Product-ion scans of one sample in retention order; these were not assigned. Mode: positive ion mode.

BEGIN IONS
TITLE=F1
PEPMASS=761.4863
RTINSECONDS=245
179.1070 5
219.1749 89
688.3955 4
744.4583 11
761.4852 100
END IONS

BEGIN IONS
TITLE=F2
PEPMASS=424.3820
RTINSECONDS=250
83.0860 1
88.1131 3
89.0610 1
100.0772 2
100.1131 1
111.0441 3
123.1150 2
128.0711 7
133.0847 3
149.0231 1
177.1123 1
182.1544 8
195.1228 1
210.1492 37
236.1402 1
239.1502 16
245.2423 1
323.1814 1
323.2248 2
325.2838 1
325.3316 1
337.2290 2
389.2823 1
389.3920 1
407.3018 2
407.3354 8
407.3875 12
424.3772 100
END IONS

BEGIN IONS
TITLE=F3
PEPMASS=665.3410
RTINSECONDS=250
88.1119 2
119.0867 12
133.0655 14
235.1495 4
237.1633 23
249.1340 2
251.1457 2
258.1445 2
261.1059 2
279.1250 7
307.1161 3
369.2270 1
395.1806 2
411.1786 12
413.1783 3
413.2527 2
429.1901 8
441.1887 8
531.2747 8
545.2503 6
580.4700 2
602.4201 2
603.4393 8
605.4014 5
605.4561 1
630.5320 2
663.2302 2
665.3467 100
END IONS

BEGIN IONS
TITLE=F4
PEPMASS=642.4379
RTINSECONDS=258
88.1121 3
119.0866 12
135.0786 3
211.2051 10
252.1027 10
252.1843 3
339.2493 4
357.2650 28
414.2705 6
439.3412 3
448.4265 5
449.4276 5
453.3542 4
459.3050 3
473.3296 28
491.3304 27
491.3511 13
579.4434 2
580.9266 2
582.2796 4
582.3555 3
604.4228 7
606.4562 5
625.3424 3
625.4091 66
625.4807 3
625.5046 2
642.4387 100
END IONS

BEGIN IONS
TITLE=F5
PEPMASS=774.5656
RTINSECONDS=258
184.0725 12
699.4676 1
699.4863 1
756.5519 11
757.4911 1
774.5589 100
END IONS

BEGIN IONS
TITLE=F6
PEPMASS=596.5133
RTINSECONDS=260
88.1147 2
133.0866 2
210.1510 1
263.2350 3
279.2319 3
281.2498 3
341.3357 2
350.2609 2
369.2959 1
376.2757 3
377.2824 7
403.3471 2
410.2657 6
411.2676 12
461.3886 2
472.8474 1
477.3950 2
489.0397 1
515.4866 6
525.4637 4
533.4964 5
536.2760 2
543.4778 14
561.4882 41
578.4801 2
579.3945 3
579.4933 40
596.5081 100
END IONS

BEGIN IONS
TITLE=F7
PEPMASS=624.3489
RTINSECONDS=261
403.2672 5
439.1058 2
459.3253 100
495.1758 3
509.1770 2
551.2343 10
564.2834 2
571.4898 3
607.2915 51
624.3493 36
END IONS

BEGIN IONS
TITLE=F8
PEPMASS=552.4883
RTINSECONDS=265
88.1136 5
89.0605 2
133.0643 1
133.0855 4
165.0921 5
166.0934 2
203.1061 1
239.1470 1
283.1790 3
341.3389 2
385.2728 2
385.3680 2
400.3110 1
429.3805 1
431.3735 2
451.3213 1
465.2864 1
492.2620 1
499.4421 3
499.4933 1
511.1960 2
517.4639 7
517.5045 1
535.4575 47
552.4849 100
END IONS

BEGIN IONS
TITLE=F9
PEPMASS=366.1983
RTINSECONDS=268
84.0829 2
88.1136 51
127.0880 3
181.0615 4
201.0438 15
223.0716 4
223.1111 6
279.0931 100
279.1806 5
282.1896 3
283.1332 2
283.1736 4
306.1586 4
324.1961 7
331.2617 3
349.3045 5
366.1992 38
END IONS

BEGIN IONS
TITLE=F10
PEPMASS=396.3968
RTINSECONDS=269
58.8909 3
59.0626 100
88.1156 6
125.1304 2
171.1360 2
172.0426 3
225.1808 2
267.2335 4
268.2740 3
338.3464 9
351.3497 8
379.3163 4
379.3492 9
396.3954 91
END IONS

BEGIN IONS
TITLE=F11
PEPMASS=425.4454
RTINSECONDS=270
88.0772 4
88.1132 100
102.1267 6
255.1462 3
408.3860 4
425.4430 29
END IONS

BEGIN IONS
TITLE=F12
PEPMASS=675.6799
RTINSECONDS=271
124.9963 4
184.0720 100
185.0785 29
186.0757 14
321.3173 7
324.1817 4
338.3414 58
353.1953 3
413.2707 2
576.3776 3
615.4230 3
616.1810 25
657.5175 4
657.5521 3
675.6790 3
END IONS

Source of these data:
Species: Homo sapiens
Clinical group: scleroderma, low risk of PAH
Method: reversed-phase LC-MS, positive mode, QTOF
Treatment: peak exercise
Material: plasma
Project: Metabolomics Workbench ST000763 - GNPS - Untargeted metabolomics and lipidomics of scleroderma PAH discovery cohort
